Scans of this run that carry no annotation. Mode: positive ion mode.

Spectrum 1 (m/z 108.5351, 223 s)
m/z (Th)	I
77.999	30
87.001	100
95.027	28
95.988	29
96.010	58
97.029	33

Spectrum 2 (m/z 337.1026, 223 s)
m/z (Th)	I
136.986	4
191.049	4
215.887	7
257.737	12
276.916	8
283.942	5
286.907	3
290.904	3
294.910	14
295.903	4
303.936	8
308.898	6
310.898	7
311.347	4
311.927	4
312.858	3
312.928	13
314.916	4
326.905	6
330.931	3
332.911	5
335.074	6
337.103	100

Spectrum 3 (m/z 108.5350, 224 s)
m/z (Th)	I
86.006	44
87.004	100
88.002	35
95.006	79
96.009	44

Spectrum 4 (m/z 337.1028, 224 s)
m/z (Th)	I
176.944	13
215.028	13
226.964	9
232.067	7
232.100	7
242.882	15
272.873	8
275.911	10
278.910	8
279.105	16
286.918	8
294.910	16
295.917	25
296.915	9
305.715	10
308.910	11
312.707	13
312.922	25
317.933	5
328.129	8
335.127	12
337.103	100

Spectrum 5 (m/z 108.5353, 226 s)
m/z (Th)	I
87.002	29
96.009	10
97.534	10
98.512	100
99.948	9
105.535	6

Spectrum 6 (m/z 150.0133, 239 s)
m/z (Th)	I
88.012	8
103.038	5
106.023	9
122.016	8
126.996	7
128.049	8
131.998	7
137.057	9
146.034	8
150.013	100

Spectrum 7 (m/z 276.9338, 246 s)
m/z (Th)	I
99.988	7
135.999	8
149.026	6
152.919	12
162.931	9
186.073	6
194.905	8
198.925	11
211.985	10
216.945	6
218.941	7
224.987	5
229.937	7
229.998	16
234.950	100
236.948	5
237.959	11
241.083	6
252.957	41
254.967	5
254.991	6
257.966	26
263.984	11
265.004	6
274.938	10
275.021	5
275.148	4
276.933	4

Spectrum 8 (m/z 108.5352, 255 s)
m/z (Th)	I
87.350	4
87.484	4
96.010	18
97.514	8
98.512	100
105.536	5

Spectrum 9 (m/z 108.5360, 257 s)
m/z (Th)	I
82.065	41
87.003	100
96.008	100
99.014	37
103.993	57
105.015	39

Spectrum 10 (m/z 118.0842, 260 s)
m/z (Th)	I
78.989	10
97.012	5
103.994	8
118.086	100

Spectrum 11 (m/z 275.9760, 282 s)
m/z (Th)	I
84.958	14
99.985	6
101.005	10
117.995	7
152.948	6
188.971	10
198.925	13
198.959	13
213.923	10
216.936	12
226.919	10
229.086	9
229.990	27
234.950	100
234.999	10
235.950	7
248.001	7
251.961	9
252.958	37
253.010	12
254.947	9
257.961	17
257.982	17
258.922	8
259.962	7
270.769	6
270.972	6
274.276	8

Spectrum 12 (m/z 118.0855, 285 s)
m/z (Th)	I
95.009	10
118.084	100

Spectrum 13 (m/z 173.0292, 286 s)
m/z (Th)	I
84.957	10
102.968	10
103.994	10
104.006	11
115.033	13
122.016	8
131.072	13
132.001	16
143.999	9
148.976	18
149.022	21
150.012	100
151.010	10
151.132	8
151.937	12
160.987	15
162.016	17
163.045	14
163.199	5
168.026	12

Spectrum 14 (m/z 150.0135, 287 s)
m/z (Th)	I
80.993	8
84.946	9
88.013	16
122.017	12
126.041	11
126.995	13
127.856	7
127.987	9
131.932	11
132.010	16
133.004	6
144.976	8
147.022	7
150.013	100

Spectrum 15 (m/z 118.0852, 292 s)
m/z (Th)	I
106.489	14
115.502	11
118.084	100

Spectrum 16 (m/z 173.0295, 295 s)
m/z (Th)	I
84.959	6
92.952	6
107.993	4
122.018	10
132.000	13
132.026	11
133.978	7
148.936	8
149.940	12
150.013	100
151.937	7
162.004	16

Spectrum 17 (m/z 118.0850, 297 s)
m/z (Th)	I
88.983	10
118.086	100

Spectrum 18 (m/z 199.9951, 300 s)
m/z (Th)	I
116.970	16
125.006	13
155.033	10
158.954	11
158.971	8
168.972	11
171.051	16
173.009	6
175.973	16
176.012	33
176.979	74
177.972	12
179.981	7
181.973	8
190.036	13
193.976	8
194.986	29
199.993	100

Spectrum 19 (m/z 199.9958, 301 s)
m/z (Th)	I
84.958	8
102.968	9
115.959	8
125.001	21
127.054	12
140.947	10
156.958	8
158.003	25
158.980	7
159.943	6
159.963	8
164.996	9
175.970	22
176.014	14
176.978	100
181.009	9
188.049	9
192.981	17
193.984	17
194.051	10
194.991	34
199.995	83

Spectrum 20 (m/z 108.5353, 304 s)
m/z (Th)	I
77.998	41
86.952	39
87.003	100
96.008	87
97.994	16
98.993	34

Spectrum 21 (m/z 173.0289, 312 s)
m/z (Th)	I
86.106	5
122.016	7
130.004	7
130.036	7
131.012	10
131.930	6
132.003	28
144.995	12
148.015	8
148.973	8
149.943	18
150.014	100
152.024	7
156.966	6
159.063	9
168.021	6
170.031	9

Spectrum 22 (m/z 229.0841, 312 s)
m/z (Th)	I
109.063	3
155.097	4
159.081	3
166.001	3
167.000	3
167.087	3
173.934	4
175.037	12
176.968	4
184.048	3
185.042	3
185.056	4
186.069	3
186.954	9
191.944	10
200.026	3
201.076	4
201.119	4
201.964	4
204.973	3
208.059	4
209.946	4
211.066	4
212.075	3
213.048	13
224.990	3
227.072	3
229.083	100

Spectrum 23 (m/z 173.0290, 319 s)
m/z (Th)	I
125.966	12
131.930	10
132.000	13
132.969	16
134.066	17
138.988	16
148.018	8
149.024	14
149.940	12
149.992	14
150.013	100
150.941	10
151.023	13
155.974	14
162.005	15

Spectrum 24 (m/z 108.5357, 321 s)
m/z (Th)	I
76.514	7
87.009	12
96.008	6
96.999	8
97.518	8
98.512	100
98.581	6
98.684	4
99.508	7

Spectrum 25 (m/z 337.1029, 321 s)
m/z (Th)	I
140.061	8
143.035	6
189.030	7
231.935	6
248.891	10
252.914	5
252.966	9
256.109	11
269.924	8
276.911	19
278.904	13
288.896	7
294.902	5
299.893	8
303.911	8
306.908	9
307.191	8
308.908	19
311.927	11
312.912	15
313.052	7
313.904	18
317.951	11
320.863	8
321.395	5
330.932	14
331.207	4
337.100	100

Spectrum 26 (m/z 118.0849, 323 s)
m/z (Th)	I
105.516	7
118.084	100

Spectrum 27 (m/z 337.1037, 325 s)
m/z (Th)	I
117.997	10
203.148	10
209.010	6
213.171	6
218.971	9
222.959	11
242.919	8
248.946	8
252.860	6
267.921	7
274.023	8
276.902	8
290.895	6
290.947	8
293.132	9
295.911	5
296.919	9
306.902	9
307.126	9
308.909	4
309.916	9
311.676	8
312.910	6
312.930	7
325.899	8
329.071	5
330.922	8
337.108	100

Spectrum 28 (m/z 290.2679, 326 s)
m/z (Th)	I
85.103	10
99.062	10
118.087	9
131.973	8
170.961	7
196.917	7
220.935	9
221.923	9
223.933	7
241.019	9
242.248	25
252.857	5
257.952	16
268.009	4
276.925	9
284.816	7
284.925	7
290.269	100

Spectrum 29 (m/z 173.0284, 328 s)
m/z (Th)	I
103.992	7
125.977	11
131.010	12
131.999	12
143.991	4
148.013	9
149.937	10
150.013	100
160.993	7
167.953	7

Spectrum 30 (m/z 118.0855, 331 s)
m/z (Th)	I
76.927	6
118.085	100

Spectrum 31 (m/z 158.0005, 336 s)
m/z (Th)	I
74.931	12
79.001	18
106.990	24
133.977	100
141.083	9
142.984	16
143.002	17
143.985	6
152.951	6

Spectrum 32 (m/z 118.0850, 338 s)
m/z (Th)	I
106.521	11
118.085	100

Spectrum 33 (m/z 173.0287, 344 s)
m/z (Th)	I
122.019	9
125.983	10
126.092	11
130.979	6
131.907	6
132.002	47
143.995	24
149.022	7
149.941	10
149.988	9
150.012	100
151.011	7
163.009	9
168.022	7
169.991	13

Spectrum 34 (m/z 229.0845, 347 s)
m/z (Th)	I
81.071	5
105.033	10
128.945	6
150.138	7
153.062	6
153.953	5
159.083	4
160.959	7
160.994	5
162.032	6
169.047	5
171.043	3
182.959	5
183.017	5
185.059	4
186.954	8
204.020	4
208.031	5
209.946	5
213.048	7
229.082	100

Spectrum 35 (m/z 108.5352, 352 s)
m/z (Th)	I
87.003	85
95.012	100
96.008	48
96.997	44
99.127	17
100.911	18
103.998	33
105.012	28

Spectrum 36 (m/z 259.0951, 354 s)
m/z (Th)	I
79.020	4
133.981	7
142.987	7
161.059	8
173.925	4
174.024	4
176.100	4
185.062	4
198.914	4
199.080	7
203.037	4
205.043	4
213.056	4
213.923	4
216.930	4
217.040	5
217.069	5
225.024	3
227.069	16
229.048	21
234.943	9
236.943	5
238.911	4
248.939	7
252.950	37
253.951	10
254.972	5
259.093	100

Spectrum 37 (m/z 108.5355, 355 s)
m/z (Th)	I
95.011	7
96.008	22
98.510	100
98.553	5
98.606	6
100.005	14
105.539	11

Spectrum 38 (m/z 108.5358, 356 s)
m/z (Th)	I
87.005	100
95.010	21
96.008	67

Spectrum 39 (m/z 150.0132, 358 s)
m/z (Th)	I
81.069	13
92.969	18
116.983	7
122.018	20
127.991	10
128.018	20
132.002	12
146.027	13
147.035	12
150.012	100

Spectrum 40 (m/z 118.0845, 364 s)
m/z (Th)	I
106.514	11
107.653	12
115.499	4
118.084	100

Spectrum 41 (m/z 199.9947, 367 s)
m/z (Th)	I
76.925	15
84.995	8
102.976	16
116.976	18
125.002	21
129.087	8
143.089	11
158.003	12
158.960	9
165.067	5
174.970	56
175.969	14
176.012	36
176.042	15
176.949	9
176.979	40
177.987	16
178.969	13
180.947	5
193.969	12
194.990	33
199.993	100

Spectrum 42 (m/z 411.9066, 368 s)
m/z (Th)	I
257.840	16
269.848	17
285.876	12
299.910	13
303.844	14
320.884	11
324.830	23
326.880	15
331.387	14
333.133	16
333.253	13
333.919	16
344.220	17
349.065	16
351.895	15
368.887	31
370.875	100
371.881	25
372.871	21
374.846	12
380.009	12
380.887	14
382.866	16
386.895	24
388.856	21
388.897	67
390.865	16
407.889	15

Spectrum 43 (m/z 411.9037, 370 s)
m/z (Th)	I
104.975	15
246.105	20
300.843	11
301.883	11
306.336	11
310.916	18
316.859	12
317.166	12
318.189	13
322.894	10
324.894	11
330.036	15
331.389	13
334.864	12
352.815	12
358.931	15
367.365	15
368.883	37
369.881	13
370.879	33
371.877	13
372.897	19
388.891	100
389.891	16
390.888	31
392.872	11
406.903	11
406.927	12

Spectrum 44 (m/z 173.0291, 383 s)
m/z (Th)	I
84.960	8
122.018	12
130.037	10
131.924	6
132.001	14
132.874	8
148.975	14
149.007	5
150.012	100
151.011	9
162.082	13
168.026	8

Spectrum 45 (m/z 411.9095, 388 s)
m/z (Th)	I
245.081	18
260.907	11
292.902	24
309.861	13
310.916	55
312.883	14
329.881	13
330.387	21
338.896	13
348.326	19
350.174	13
350.865	19
354.869	15
359.871	15
368.882	13
369.882	32
370.881	100
371.880	14
372.884	25
378.902	17
386.888	14
387.381	17
388.836	13
388.891	39
389.893	14
390.885	15
399.359	13
406.907	30

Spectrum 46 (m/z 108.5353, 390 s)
m/z (Th)	I
86.989	37
87.000	34
96.008	100
99.946	28

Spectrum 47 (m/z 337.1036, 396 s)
m/z (Th)	I
125.986	31
183.134	58
201.023	42
218.941	50
243.905	56
250.916	58
256.997	48
258.894	100
269.921	40
283.171	44
296.933	31
297.850	46
299.905	69
305.969	50
306.380	71
310.906	54
312.903	40
312.933	92
316.952	73
317.939	52
325.871	52
335.120	35
335.223	40

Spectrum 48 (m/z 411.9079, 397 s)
m/z (Th)	I
162.922	12
179.102	11
237.933	14
238.888	15
282.175	18
291.918	11
292.902	14
301.876	16
307.185	16
310.904	10
316.850	15
326.930	11
329.805	12
334.863	13
341.863	13
351.892	11
353.857	10
368.885	45
369.386	12
370.876	33
372.869	20
388.891	100
389.894	31
390.893	17
392.917	14
394.169	14
406.906	37
408.889	15

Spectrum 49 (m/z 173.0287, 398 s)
m/z (Th)	I
132.001	33
149.940	20
150.011	100
151.977	8
160.090	9
166.988	14
167.947	13
168.022	6
170.045	14

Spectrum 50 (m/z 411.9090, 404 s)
m/z (Th)	I
185.117	15
264.932	14
274.891	12
276.894	12
281.066	10
287.923	11
310.916	17
317.856	14
334.818	12
334.859	24
335.158	15
341.932	12
350.858	10
351.088	14
358.864	10
365.106	14
366.866	12
368.866	26
368.880	27
369.390	10
370.878	74
375.919	11
386.872	12
388.833	11
388.894	100
390.889	21
406.901	15
411.911	16

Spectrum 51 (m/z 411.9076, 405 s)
m/z (Th)	I
150.079	10
269.915	12
274.882	10
292.904	18
297.944	10
310.912	13
312.218	15
313.847	16
328.874	13
334.863	17
336.893	14
338.919	24
347.862	13
350.765	12
351.821	12
352.875	17
355.209	12
359.864	11
368.878	29
369.884	14
370.347	13
370.884	49
371.371	16
374.356	10
387.119	12
388.859	15
388.895	100
392.888	13

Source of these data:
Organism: Citrus sinensis
MS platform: maXis 4G
Preparation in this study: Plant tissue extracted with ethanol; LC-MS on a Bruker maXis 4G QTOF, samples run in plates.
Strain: Valencia
Hlb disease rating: 3
Genotype: rootstock: Swingle
Material: Roots
Data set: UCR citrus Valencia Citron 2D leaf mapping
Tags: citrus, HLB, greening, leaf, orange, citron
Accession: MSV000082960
